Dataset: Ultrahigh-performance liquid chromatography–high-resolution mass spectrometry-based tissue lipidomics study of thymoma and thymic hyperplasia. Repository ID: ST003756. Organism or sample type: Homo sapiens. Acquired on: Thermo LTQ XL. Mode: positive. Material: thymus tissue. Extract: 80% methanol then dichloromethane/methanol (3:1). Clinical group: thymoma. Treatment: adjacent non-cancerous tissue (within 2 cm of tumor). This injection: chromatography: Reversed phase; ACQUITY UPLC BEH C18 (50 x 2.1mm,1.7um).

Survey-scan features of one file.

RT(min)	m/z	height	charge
16.69	458.438	6.1e3	-
16.69	453.386	5.9e3	-
16.70	432.237	1.2e4	-
16.72	121.125	1.1e4	-
16.73	843.684	8.5e3	-
16.75	874.932	2.4e4	1
16.75	874.631	2.4e4	3
16.75	601.487	1.3e4	-
16.76	198.117	4.8e4	-
16.76	875.702	3.8e4	-
16.76	338.328	2.7e4	-
16.76	901.883	2.6e4	-
16.76	875.885	2.4e4	-
16.76	799.938	2.0e4	-
16.76	1045.854	1.9e4	-
16.76	849.816	1.9e4	-
16.76	918.810	1.8e4	-
16.76	942.823	1.6e4	-
16.76	872.747	1.4e4	-
16.76	198.035	1.2e4	-
16.76	958.878	1.1e4	-
16.76	1071.867	1.1e4	-
16.76	221.916	1.0e4	-
16.76	618.433	1.0e4	-
16.76	144.102	6.7e3	-
16.78	283.742	6.0e4	-
16.78	853.726	5.8e4	1
16.78	218.700	3.8e4	2
16.78	199.987	3.2e4	-
16.78	225.203	3.0e4	-
16.78	870.703	2.3e4	-
16.78	429.468	2.0e4	-
16.78	827.709	2.0e4	-
16.78	874.559	1.8e4	3
16.78	944.826	1.7e4	-
16.78	966.298	1.6e4	-
16.78	225.454	1.6e4	-
16.78	916.806	1.5e4	-
16.78	212.196	1.2e4	-
16.78	241.577	1.1e4	-
16.78	844.691	7.8e3	-
16.78	190.874	6.8e3	-
16.78	957.866	6.7e3	-
16.78	284.034	6.2e3	-
16.79	878.796	5.5e4	1
16.79	848.747	4.9e4	1
16.79	848.734	3.3e4	1
16.79	875.725	3.2e4	1
16.79	900.914	2.7e4	1
16.79	900.701	2.0e4	1
16.79	218.950	2.0e4	-
16.79	429.463	1.7e4	-
16.79	849.735	1.7e4	-
16.79	872.797	1.6e4	-
16.79	966.287	1.3e4	-
16.79	875.130	1.2e4	-
16.79	618.426	1.1e4	-
16.79	874.454	1.1e4	-
16.79	426.320	8.4e3	-
16.79	792.459	8.1e3	-
16.79	970.843	7.7e3	-
16.81	900.865	4.5e4	-
16.81	901.753	4.5e4	1
16.81	848.811	4.1e4	1
16.81	384.336	3.9e4	-
16.81	903.840	3.7e4	-
16.81	874.873	3.0e4	-
16.81	900.892	2.5e4	1
16.81	102.981	2.5e4	-
16.81	848.828	1.7e4	-
16.81	955.850	1.7e4	-
16.81	901.686	1.0e4	-
16.81	839.744	8.8e3	-
16.81	959.882	8.6e3	-
16.81	283.645	7.4e3	-
16.82	905.826	2.5e4	-
16.82	848.844	1.7e4	-
16.82	942.846	1.6e4	-
16.82	856.775	1.3e4	-
16.82	103.316	1.1e4	-
16.82	893.698	1.1e4	-
16.82	103.122	1.1e4	-
16.82	852.779	1.1e4	-
16.82	152.070	9.9e3	-
16.82	930.811	7.5e3	-
16.82	947.745	7.0e3	-
16.84	198.114	3.7e4	-
16.84	931.839	2.2e4	-
16.84	923.736	2.0e4	-
16.84	429.391	1.1e4	-
16.84	822.720	8.6e3	-
16.84	848.696	7.1e3	-
16.84	241.574	7.0e3	-
16.84	401.373	5.4e3	-
16.85	103.205	2.8e4	-
16.85	869.700	2.7e4	-
16.85	199.990	2.2e4	-
16.85	338.329	1.5e4	-
16.85	945.830	1.2e4	-
16.85	900.664	1.1e4	-
16.85	919.814	9.7e3	-
16.85	917.808	8.2e3	-
16.85	792.707	6.4e3	-
16.85	524.600	6.3e3	-
16.87	954.848	2.3e4	-
16.87	900.685	1.5e4	-
16.87	380.316	1.1e4	-
16.87	601.464	9.8e3	-
16.88	952.832	5.0e4	1
16.88	875.876	1.6e4	-
16.88	1046.857	1.1e4	-
16.88	384.325	1.0e4	-
16.88	391.291	6.2e3	-
16.90	384.319	7.6e3	-
16.90	931.772	5.9e3	-
16.91	914.815	3.2e4	1
16.91	978.847	1.2e4	-
16.91	920.719	7.2e3	-
16.91	141.113	6.9e3	-
16.93	198.116	2.7e4	-
16.93	916.830	2.2e4	1
16.93	199.991	2.2e4	-
16.93	455.420	8.0e3	-
16.93	457.400	7.9e3	-
16.93	429.391	6.8e3	-
16.93	709.515	6.7e3	-
16.93	267.983	6.2e3	-
16.96	900.763	2.2e4	-
16.96	900.853	1.6e4	-
16.96	384.368	1.1e4	-
16.96	904.741	7.7e3	-
16.96	130.086	7.0e3	-
16.96	981.867	5.7e3	-
16.97	198.111	1.7e4	-
17.01	429.456	1.0e4	-
17.01	102.130	8.7e3	-
17.02	899.738	1.5e4	-
17.02	900.778	1.4e4	-
17.02	1047.869	1.1e4	-
17.02	903.754	8.5e3	-
17.02	195.123	6.3e3	-
17.04	897.730	6.6e4	-
17.04	384.336	3.7e4	-
17.04	880.810	3.0e4	-
17.04	905.856	2.7e4	-
17.04	103.205	2.3e4	-
17.04	956.863	2.3e4	1
17.04	100.650	1.8e4	-
17.04	103.429	1.8e4	-
17.04	338.329	1.7e4	-
17.04	219.203	1.6e4	-
17.04	946.843	1.2e4	-
17.04	219.454	8.9e3	-
17.04	225.958	8.0e3	-
17.04	384.310	6.9e3	-
17.04	384.384	5.6e3	-
17.05	855.741	4.6e4	1
17.05	199.987	2.0e4	-
17.05	907.840	1.4e4	-
17.05	877.751	1.4e4	-
17.05	225.707	1.3e4	-
17.05	920.827	1.3e4	1
17.05	875.768	1.1e4	-
17.05	966.274	9.1e3	-
17.05	577.479	9.0e3	-
17.05	618.417	7.3e3	-
17.05	960.896	6.6e3	-
17.05	241.571	6.6e3	-
17.07	902.864	3.9e4	-
17.07	871.715	2.2e4	-
17.07	902.724	1.2e4	-
17.07	273.494	1.2e4	-
17.07	339.332	1.0e4	-
17.07	265.196	9.3e3	-
17.07	902.938	8.8e3	-
17.07	1048.870	7.7e3	-
17.07	334.112	6.8e3	-
17.07	110.060	6.3e3	-
17.07	430.416	6.2e3	-
17.07	328.285	6.0e3	-
17.07	505.435	5.3e3	-
17.08	923.744	6.2e4	1
17.08	198.117	2.9e4	-
17.08	902.876	1.6e4	1
17.08	858.792	1.3e4	1
17.08	933.862	1.2e4	-
17.08	429.458	1.1e4	-
17.08	832.775	6.0e3	-
17.10	898.733	4.5e4	-
17.10	338.334	1.7e4	1
17.10	876.738	1.5e4	1
17.10	933.852	1.2e4	-
17.10	902.748	9.9e3	-
17.10	918.822	6.5e3	-
17.10	391.292	5.2e3	-
17.11	872.718	9.8e3	-
17.11	933.787	9.3e3	-
17.13	876.750	1.2e4	-
17.13	876.908	7.9e3	-
17.13	384.314	5.4e3	-
